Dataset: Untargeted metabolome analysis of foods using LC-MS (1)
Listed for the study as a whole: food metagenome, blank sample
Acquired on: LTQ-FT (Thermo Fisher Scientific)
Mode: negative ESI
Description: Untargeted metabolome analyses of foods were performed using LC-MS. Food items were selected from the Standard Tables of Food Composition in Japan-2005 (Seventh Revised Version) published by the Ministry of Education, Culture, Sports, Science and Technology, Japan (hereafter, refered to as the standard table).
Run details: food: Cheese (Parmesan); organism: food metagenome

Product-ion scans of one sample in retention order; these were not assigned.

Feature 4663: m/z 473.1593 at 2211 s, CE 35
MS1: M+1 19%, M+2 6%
> 33 %	220.1136 252.1146
≤ 8 %	172.0748 455.3149

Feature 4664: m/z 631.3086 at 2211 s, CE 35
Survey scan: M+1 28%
> 33 %	502.3351 503.4312
8–33 %	224.1046 259.1466 613.3262 614.3619
≤ 8 %	225.0974 227.2351 243.2233 387.1979 388.2530 569.4272 587.4615 588.5439

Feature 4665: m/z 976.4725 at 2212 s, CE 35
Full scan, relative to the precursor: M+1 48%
> 33 %	928.4619 958.4656 959.5609
8–33 %	560.4357 719.4383 762.4212 861.5215 911.5136 914.5750 934.5658 941.5190 946.5429
≤ 8 %	543.3571 612.3564 630.5370 720.5435 893.5074 910.3787 916.4052 923.5527 929.3670 940.5563

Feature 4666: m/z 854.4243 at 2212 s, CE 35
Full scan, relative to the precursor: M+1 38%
> 33 %	707.3641 725.4396 836.4753
8–33 %	469.4471 512.4090 641.4403 835.5677 837.4800
≤ 8 %	340.3433 384.2928 494.4036 663.4581 708.4794 818.4661 819.5120

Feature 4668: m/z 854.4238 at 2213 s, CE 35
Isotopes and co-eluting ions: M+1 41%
> 33 %	725.4963 836.5018
8–33 %	469.4136 512.3160 641.5191 707.4368 835.6773 837.5645
≤ 8 %	340.3497 384.2789 494.3109 663.4914 708.4669 740.5910 818.4974 819.5986

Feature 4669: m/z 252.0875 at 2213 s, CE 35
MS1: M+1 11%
> 33 %	208.0661
8–33 %	87.9003 118.9422 145.9799 162.9489 179.9868
≤ 8 %	136.0520 190.0937 234.1156

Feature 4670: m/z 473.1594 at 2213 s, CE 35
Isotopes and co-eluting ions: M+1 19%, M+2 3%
> 33 %	220.0913 252.0490
8–33 %	455.2078
≤ 8 %	340.3590 357.3167 428.6574 430.3887

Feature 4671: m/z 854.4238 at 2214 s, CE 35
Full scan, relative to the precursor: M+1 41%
> 33 %	725.4512 726.4683 836.4575
8–33 %	340.2538 469.2628 512.3781 641.3901 707.4210 708.5106 837.4492 838.4826
≤ 8 %	384.3547 470.3500 494.3512 513.2985 642.6005 663.4614 740.4149 819.5781 820.4861

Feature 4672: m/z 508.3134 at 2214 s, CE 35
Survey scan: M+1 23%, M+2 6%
> 33 %	211.1501 464.4411
≤ 8 %	193.1401 195.1561 393.2946

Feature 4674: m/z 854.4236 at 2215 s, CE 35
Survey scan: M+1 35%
> 33 %	725.4461 836.5073
8–33 %	340.3292 469.4113 512.3790 641.4160 707.4050 837.5204
≤ 8 %	366.3142 384.3726 494.3209 663.5048 708.4759 740.3698 818.5370 819.5305 835.5853

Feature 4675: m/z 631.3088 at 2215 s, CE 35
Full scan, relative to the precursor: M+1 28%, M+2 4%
> 33 %	502.3577
8–33 %	224.1503 613.3749
≤ 8 %	243.1964 259.2160 387.3206 569.4366 587.4362

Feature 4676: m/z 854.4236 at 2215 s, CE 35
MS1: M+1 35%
> 33 %	725.4728 726.4693 836.4818 837.4457
8–33 %	340.2545 469.2886 512.3704 641.5080 707.4399 708.4684 838.5552
≤ 8 %	384.3462 513.4191 642.5021 663.5505 664.5316 709.4854 740.3802 819.4871

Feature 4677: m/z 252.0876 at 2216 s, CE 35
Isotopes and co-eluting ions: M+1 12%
> 33 %	208.1623
8–33 %	87.9993 119.0108 145.9991 162.9888 180.0352
≤ 8 %	101.9961 136.0023 190.1150 234.0536

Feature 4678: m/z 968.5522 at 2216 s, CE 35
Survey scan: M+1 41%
> 33 %	624.4354
8–33 %	496.4768 582.4959 642.4582 812.5809 926.6276 950.4760 951.5420
≤ 8 %	454.3947 468.4468 471.4399 479.2543 513.4083 564.4154 607.4583 704.4509 722.4256 739.5438 794.3793 908.5998

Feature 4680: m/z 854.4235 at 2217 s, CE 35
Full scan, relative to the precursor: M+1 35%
> 33 %	725.4943 836.4805
8–33 %	469.3746 512.3683 641.4019 707.4346 708.4291 726.4515 837.4425
≤ 8 %	340.3058 384.3158 470.4129 494.3630 513.3926 642.5493 663.4819 664.5677 709.5292 740.5403 819.5292 820.4419 838.4853

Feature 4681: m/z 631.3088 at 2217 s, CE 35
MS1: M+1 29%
> 33 %	502.3765
8–33 %	224.1620 259.1111 587.3771 613.3349
≤ 8 %	243.2184 387.2747 569.4612

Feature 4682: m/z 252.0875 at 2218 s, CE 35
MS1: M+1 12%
> 33 %	208.0937
8–33 %	87.8893 118.9705 146.0518 163.0022 180.1499
≤ 8 %	134.1013 190.1055 234.1229

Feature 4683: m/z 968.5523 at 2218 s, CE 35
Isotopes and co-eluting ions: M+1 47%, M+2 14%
> 33 %	624.5080
8–33 %	496.4633 582.4155 642.4897 722.4144 812.5110 926.5833 950.4946 951.5322
≤ 8 %	436.3947 454.3133 468.4262 479.2415 513.4761 607.4065 704.4414 739.4214 794.4216 909.7209

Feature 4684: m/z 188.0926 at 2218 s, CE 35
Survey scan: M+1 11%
> 33 %	144.0257
8–33 %	99.9565 115.9343
≤ 8 %	71.9451 125.9992 169.9650

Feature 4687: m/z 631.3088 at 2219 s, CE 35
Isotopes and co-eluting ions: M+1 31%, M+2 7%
> 33 %	502.3412
8–33 %	224.1271 613.3517
≤ 8 %	243.2306 259.1019 387.2863 569.4189 587.4263

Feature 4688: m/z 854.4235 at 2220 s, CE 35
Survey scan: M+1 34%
> 33 %	726.4758 837.4395
8–33 %	513.3856 642.4660 708.4520 709.4706 725.4839 727.4706 838.4152
≤ 8 %	340.2829 341.2605 384.3171 469.3813 470.3781 495.2582 512.4495 641.4439 664.5542 707.3677 741.5468 821.5302 839.4474

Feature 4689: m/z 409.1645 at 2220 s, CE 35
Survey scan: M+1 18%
> 33 %	220.1030
8–33 %	365.1519
≤ 8 %	172.1039 188.1151 390.4389

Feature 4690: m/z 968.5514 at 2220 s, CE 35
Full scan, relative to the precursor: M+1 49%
> 33 %	624.5364
8–33 %	496.5031 582.4959 642.4792 812.4623 926.5751 950.5456 951.5991
≤ 8 %	399.4527 468.2730 471.3401 479.4014 513.2943 607.5987 704.4714 722.4742 739.4912 750.5705 908.5125

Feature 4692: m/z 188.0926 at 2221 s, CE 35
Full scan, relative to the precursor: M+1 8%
> 33 %	144.0096
8–33 %	99.8913 116.0193
≤ 8 %	71.9161 126.0837 170.0297

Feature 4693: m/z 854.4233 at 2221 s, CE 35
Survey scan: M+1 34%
> 33 %	708.4409 725.7643 726.5031 837.4603 838.4472
8–33 %	513.2944 642.4199 709.4621 727.5643
≤ 8 %	340.2782 341.2761 384.2383 385.3203 469.3375 470.3632 512.3311 641.5610 664.4877 707.4190 741.5556 821.3416 839.4494

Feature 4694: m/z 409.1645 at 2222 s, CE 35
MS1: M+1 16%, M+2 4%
> 33 %	220.0291
8–33 %	365.1430
≤ 8 %	188.1922 391.2975

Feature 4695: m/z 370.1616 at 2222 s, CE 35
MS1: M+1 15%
> 33 %	127.8980 241.1273
≤ 8 %	145.9435 223.2408 238.1248 326.2783

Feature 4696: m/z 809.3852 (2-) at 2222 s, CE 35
> 33 %	787.5798

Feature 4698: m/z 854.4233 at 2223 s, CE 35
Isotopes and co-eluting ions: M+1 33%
> 33 %	726.4614 837.4321 838.4537
8–33 %	642.4378 708.4632 709.4143 725.5263 727.5291
≤ 8 %	340.2281 341.2922 384.3298 469.3545 470.3052 495.3345 512.3578 513.3621 641.4969 664.4816 707.4351 741.5143 820.4922 839.4835

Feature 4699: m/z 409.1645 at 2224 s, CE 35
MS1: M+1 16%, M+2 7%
> 33 %	220.0506
≤ 8 %	188.1324 365.1894 390.1913

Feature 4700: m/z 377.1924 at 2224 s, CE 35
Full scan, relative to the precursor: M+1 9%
> 33 %	188.1083
8–33 %	212.1167
≤ 8 %	144.0454 163.9992 270.2591 333.2882 334.1545 359.2160 360.3524

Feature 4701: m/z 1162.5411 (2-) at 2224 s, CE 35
> 33 %	995.2815 1017.2460 1131.7609 1140.7875
8–33 %	1008.4686
≤ 8 %	673.3719 929.7556 986.4261 996.3177 1029.9019 1030.5159 1096.9365 1097.6616 1144.9203 1316.7544 1360.6381 1646.6652 1699.8171 1700.9285 1743.6708 1990.7960

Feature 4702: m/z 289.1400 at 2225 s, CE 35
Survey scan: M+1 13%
> 33 %	259.1179
8–33 %	202.1381 227.1260
≤ 8 %	104.0009 184.1502 241.1229 245.2426 271.2093

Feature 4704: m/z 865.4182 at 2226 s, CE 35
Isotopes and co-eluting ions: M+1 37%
> 33 %	847.4111
8–33 %	719.4199
≤ 8 %	639.5499

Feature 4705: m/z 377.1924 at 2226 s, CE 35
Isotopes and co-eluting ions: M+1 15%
> 33 %	188.1055 212.1670 360.3337
≤ 8 %	116.0087 164.0381 166.1462 194.9896 195.9875 212.9629 228.0670 241.1081 261.2285 271.2997 289.1235 289.9708 306.1046 316.2326 318.8977 333.1895 341.3098 342.3489 343.2857

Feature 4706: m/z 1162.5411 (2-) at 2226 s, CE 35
> 33 %	995.2928 1017.2612 1131.7988 1140.7756 1994.4197
8–33 %	1008.7305 1978.0035
≤ 8 %	929.8357 986.3544 996.4264 1008.0781 1030.3069 1097.3679 1118.8792 1132.7993 1141.7775 1144.9290 1316.6128 1360.7531 1699.8102 1700.8058 1743.8397

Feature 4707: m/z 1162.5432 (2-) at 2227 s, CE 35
> 33 %	995.0291 1017.0592 1131.5737 1140.5343
8–33 %	1008.0151 1699.7997 1743.7711
≤ 8 %	673.2141 929.5652 968.6118 986.2352 1008.6277 1030.0995 1097.0826 1122.4900 1144.8142 1316.5947 1360.8191 1990.7889

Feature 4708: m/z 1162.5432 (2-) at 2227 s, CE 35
> 33 %	995.0370 995.7478 1017.2542 1131.8250 1140.8099
8–33 %	1008.3716 1009.1216 1018.0706 1132.6545 1141.5708 1145.1855
≤ 8 %	849.7802 951.7722 968.7578 986.2815 987.1682 1097.2058 1118.6804 1316.8423 1699.7277 1700.7511 1744.7399

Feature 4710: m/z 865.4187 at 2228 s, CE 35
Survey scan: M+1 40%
> 33 %	847.4222
8–33 %	719.4904

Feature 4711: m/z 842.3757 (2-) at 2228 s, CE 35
> 33 %	674.8458 696.8937 1394.6198
8–33 %	290.1504 811.5761 820.5068 1395.7756
≤ 8 %	675.5120 676.6492 710.1407 720.5903 751.4121 833.6292 1103.5067 1376.6893

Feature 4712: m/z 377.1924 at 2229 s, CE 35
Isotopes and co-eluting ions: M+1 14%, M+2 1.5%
> 33 %	188.0185
8–33 %	212.0773 360.3130
≤ 8 %	164.1141 230.1990 333.2458 359.3551

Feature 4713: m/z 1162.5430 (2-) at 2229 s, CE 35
> 33 %	995.2594 1017.2605 1131.7695 1140.7740
8–33 %	1008.4855
≤ 8 %	673.3883 929.8351 968.7490 986.3650 987.1444 996.1357 1030.5225 1097.2161 1118.6727 1144.9467 1316.6565 1699.7594 1700.8585 1743.7751 1744.7131 1990.8097

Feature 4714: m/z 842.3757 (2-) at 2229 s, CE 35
> 33 %	674.8433 697.0797 1394.5844 1395.6151
8–33 %	290.1657 675.4990 811.6600 820.6603
≤ 8 %	673.2156 676.6360 688.4805 720.4559 798.5531 833.4161 834.0455 1103.5414 1104.6676

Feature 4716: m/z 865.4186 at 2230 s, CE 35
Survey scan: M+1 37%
> 33 %	847.4086
8–33 %	719.5497
≤ 8 %	639.5381

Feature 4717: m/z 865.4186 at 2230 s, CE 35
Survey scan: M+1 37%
> 33 %	847.4526 848.3763
8–33 %	719.4446
≤ 8 %	639.4897 720.4985

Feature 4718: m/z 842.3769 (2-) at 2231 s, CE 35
> 33 %	674.8823 696.9300 1394.5980
8–33 %	290.1964 820.4380
≤ 8 %	673.3008 676.4957 720.4470 798.6533 811.4684 833.5792 1103.6366 1395.7631

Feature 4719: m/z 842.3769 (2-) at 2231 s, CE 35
> 33 %	675.0506 697.1166 1394.6211 1395.6705
8–33 %	290.0683 811.6702 820.6331 833.5270
≤ 8 %	493.3243 673.2995 676.4413 720.4815 798.5013 834.2024 1103.5698 1104.7290

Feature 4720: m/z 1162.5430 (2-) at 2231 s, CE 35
> 33 %	995.0798 1017.0275 1131.6151 1140.5199
8–33 %	1008.6008
≤ 8 %	968.4913 986.3052 996.0535 1007.9872 1030.0481 1042.8756 1075.0173 1097.0447 1118.6023 1141.2924 1144.8689 1316.7512 1360.8097 1699.8186 1743.8226 1966.7180 1990.7494

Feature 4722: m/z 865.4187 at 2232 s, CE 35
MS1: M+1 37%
> 33 %	847.4417 848.3845
8–33 %	719.4692
≤ 8 %	639.4775 720.5233

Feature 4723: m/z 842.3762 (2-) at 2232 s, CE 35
> 33 %	674.9119 696.9456 1394.5767
8–33 %	290.1265 811.5200 820.5234
≤ 8 %	673.3477 676.5159 720.4951 833.5473 1103.5441 1376.5875 1395.5048

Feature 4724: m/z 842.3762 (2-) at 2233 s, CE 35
> 33 %	675.0645 697.0791 1394.6102 1395.6207
8–33 %	290.1516 820.4890 821.1180 833.4477
≤ 8 %	673.3832 676.6468 720.5007 811.7382 834.0756 1103.5284 1104.5590 1198.5132

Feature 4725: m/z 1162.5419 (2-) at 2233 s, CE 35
> 33 %	995.0681 1017.0349 1131.5397 1140.5411
8–33 %	1008.3320
≤ 8 %	673.4332 849.5436 929.5068 968.4753 986.3846 996.0938 1030.0177 1043.0685 1097.0129 1118.5135 1144.2832 1316.7737 1360.7438 1646.5913 1699.6996 1743.8014 1990.8898

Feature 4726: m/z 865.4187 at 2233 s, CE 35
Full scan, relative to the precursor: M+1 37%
> 33 %	848.4244
8–33 %	720.4999 849.4145
≤ 8 %	640.4931 721.5270

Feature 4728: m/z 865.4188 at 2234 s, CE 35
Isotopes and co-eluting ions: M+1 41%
> 33 %	847.4689 848.3821
8–33 %	719.4556
≤ 8 %	639.5256 720.5248

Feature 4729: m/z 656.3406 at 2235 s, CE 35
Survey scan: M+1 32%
> 33 %	467.3903

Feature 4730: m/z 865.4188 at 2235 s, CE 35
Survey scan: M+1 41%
> 33 %	848.4316 849.4254
8–33 %	720.4875
≤ 8 %	721.5633

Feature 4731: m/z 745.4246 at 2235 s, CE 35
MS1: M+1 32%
> 33 %	290.2469 571.4300 614.3938
8–33 %	355.2770 389.2062 406.4242 570.4131 586.4497 728.5284
≤ 8 %	224.0400 246.2437 273.1692 325.2731 407.3551 465.3657 485.4328 486.3437 487.4215 503.4176 527.4952 531.3693 582.5692

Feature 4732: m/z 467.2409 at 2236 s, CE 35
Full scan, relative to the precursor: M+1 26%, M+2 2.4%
> 33 %	450.3779
8–33 %	302.2145 425.2722
≤ 8 %	163.9874 250.2437 260.1636 278.0126 285.2759

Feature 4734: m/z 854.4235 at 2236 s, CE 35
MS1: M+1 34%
> 33 %	725.4387 836.5060
8–33 %	340.3150 469.4202 512.3500 641.4761 707.3818 837.4981
≤ 8 %	384.2797 494.3189 608.4014 663.4490 690.3933 708.5365 740.4379 820.5410

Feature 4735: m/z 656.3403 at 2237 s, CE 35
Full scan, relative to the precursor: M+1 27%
> 33 %	467.4005
